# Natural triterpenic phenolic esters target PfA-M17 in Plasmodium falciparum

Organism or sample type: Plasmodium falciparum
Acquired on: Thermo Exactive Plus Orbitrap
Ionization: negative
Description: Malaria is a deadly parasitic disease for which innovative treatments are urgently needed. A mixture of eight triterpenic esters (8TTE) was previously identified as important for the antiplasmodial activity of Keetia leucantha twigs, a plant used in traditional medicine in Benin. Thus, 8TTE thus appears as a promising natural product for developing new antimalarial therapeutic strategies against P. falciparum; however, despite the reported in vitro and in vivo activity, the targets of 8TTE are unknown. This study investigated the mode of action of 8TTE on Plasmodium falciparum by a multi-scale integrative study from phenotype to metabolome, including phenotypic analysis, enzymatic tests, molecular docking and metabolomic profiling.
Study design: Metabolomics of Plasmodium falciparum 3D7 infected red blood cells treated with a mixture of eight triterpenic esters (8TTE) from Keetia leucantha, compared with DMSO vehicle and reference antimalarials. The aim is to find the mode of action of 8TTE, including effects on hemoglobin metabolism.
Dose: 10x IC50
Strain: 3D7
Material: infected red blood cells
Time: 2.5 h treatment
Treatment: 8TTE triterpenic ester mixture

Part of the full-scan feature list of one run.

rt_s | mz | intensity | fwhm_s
1148 | 394.221 | 5.6e5 | 7
1148 | 422.289 | 5.2e5 | 8
1148 | 601.441 | 4.6e5 | 4
1148 | 302.232 | 4.2e5 | 5
1148 | 670.462 | 3.9e5 | 4
1148 | 523.409 | 3.8e5 | 6
1148 | 288.217 | 3.1e6 | 5
1148 | 601.404 | 2.7e6 | 4
1148 | 352.188 | 2.4e6 | 5
1148 | 380.242 | 2.3e6 | 6
1148 | 375.248 | 2.2e6 | 9
1148 | 573.409 | 1.3e6 | 4
1148 | 542.415 | 9.5e5 | 4
1148 | 265.143 | 7.1e5 | 4
1148 | 540.399 | 6.7e5 | 9
1148 | 404.263 | 5.8e5 | 5
1148 | 577.419 | 4.7e5 | 6
1148 | 544.366 | 4.5e5 | 7
1148 | 605.414 | 4.5e5 | 8
1148 | 599.425 | 4.4e5 | 6
1149 | 584.425 | 1.3e6 | 4
1149 | 627.419 | 1.0e6 | 5
1149 | 296.204 | 8.0e5 | 13
1149 | 526.383 | 7.4e5 | 9
1149 | 296.149 | 5.0e5 | 5
1149 | 303.227 | 4.7e5 | 5
1149 | 346.202 | 4.5e5 | 4
1149 | 362.217 | 4.1e5 | 4
1149 | 591.399 | 8.9e5 | 7
1149 | 580.394 | 6.3e5 | 5
1149 | 671.435 | 4.7e5 | 3
1150 | 355.222 | 2.5e6 | 12
1150 | 351.263 | 2.5e6 | 6
1150 | 612.420 | 2.1e6 | 7
1150 | 335.209 | 1.8e6 | 9
1150 | 373.232 | 1.7e6 | 6
1150 | 577.383 | 1.6e6 | 4
1150 | 543.363 | 1.4e6 | 8
1150 | 370.222 | 1.4e6 | 15
1150 | 565.383 | 1.3e6 | 8
1150 | 552.399 | 1.1e6 | 6
1150 | 251.175 | 1.1e6 | 16
1150 | 372.218 | 1.0e6 | 6
1150 | 331.178 | 9.6e5 | 8
1150 | 293.175 | 9.3e5 | 6
1150 | 664.451 | 9.0e5 | 7
1150 | 327.180 | 8.1e5 | 10
1150 | 387.285 | 7.6e5 | 12
1150 | 556.430 | 7.4e5 | 4
1150 | 585.410 | 7.1e5 | 5
1150 | 582.409 | 6.9e5 | 19
1150 | 623.388 | 5.8e5 | 6
1150 | 650.434 | 5.6e5 | 8
1150 | 522.352 | 4.6e5 | 12
1150 | 622.440 | 4.2e5 | 12
1150 | 346.239 | 4.0e5 | 12
1150 | 312.207 | 4.0e5 | 3
1151 | 592.394 | 3.7e6 | 4
1151 | 313.212 | 2.4e6 | 9
1151 | 648.456 | 2.3e6 | 4
1151 | 607.394 | 2.2e6 | 4
1151 | 594.409 | 2.1e6 | 4
1151 | 318.227 | 1.9e6 | 12
1151 | 407.253 | 1.8e6 | 6
1151 | 609.372 | 1.8e6 | 4
1151 | 366.227 | 1.4e6 | 17
1151 | 387.240 | 1.2e6 | 6
1151 | 610.404 | 1.2e6 | 5
1151 | 402.209 | 1.2e6 | 5
1151 | 252.196 | 1.1e6 | 11
1151 | 583.394 | 8.9e5 | 7
1151 | 386.289 | 7.7e5 | 6
1151 | 620.425 | 7.3e5 | 6
1151 | 555.399 | 7.2e5 | 6
1151 | 306.206 | 7.0e5 | 9
1151 | 343.222 | 6.4e5 | 40
1151 | 401.213 | 6.2e5 | 6
1151 | 280.227 | 5.9e5 | 5
1151 | 523.336 | 5.9e5 | 6
1151 | 649.440 | 4.6e5 | 7
1151 | 389.237 | 3.8e5 | 4
1151 | 315.191 | 1.9e6 | 5
1151 | 647.424 | 4.6e5 | 3
1151 | 638.435 | 3.8e5 | 7
1152 | 970.469 | 6.1e5 | 6
1152 | 343.246 | 5.0e5 | 6
1152 | 357.207 | 4.3e5 | 6
1152 | 606.409 | 1.9e6 | 4
1152 | 358.203 | 1.8e6 | 6
1152 | 608.425 | 8.3e5 | 8
1152 | 410.253 | 6.8e5 | 7
1152 | 594.446 | 6.6e5 | 6
1152 | 652.451 | 5.9e5 | 7
1152 | 255.170 | 5.6e5 | 6
1152 | 387.248 | 4.9e5 | 9
1152 | 536.368 | 4.1e5 | 4
1153 | 580.430 | 1.6e6 | 4
1153 | 610.440 | 1.5e6 | 6
1153 | 624.420 | 7.4e5 | 6
1153 | 609.482 | 5.3e5 | 3
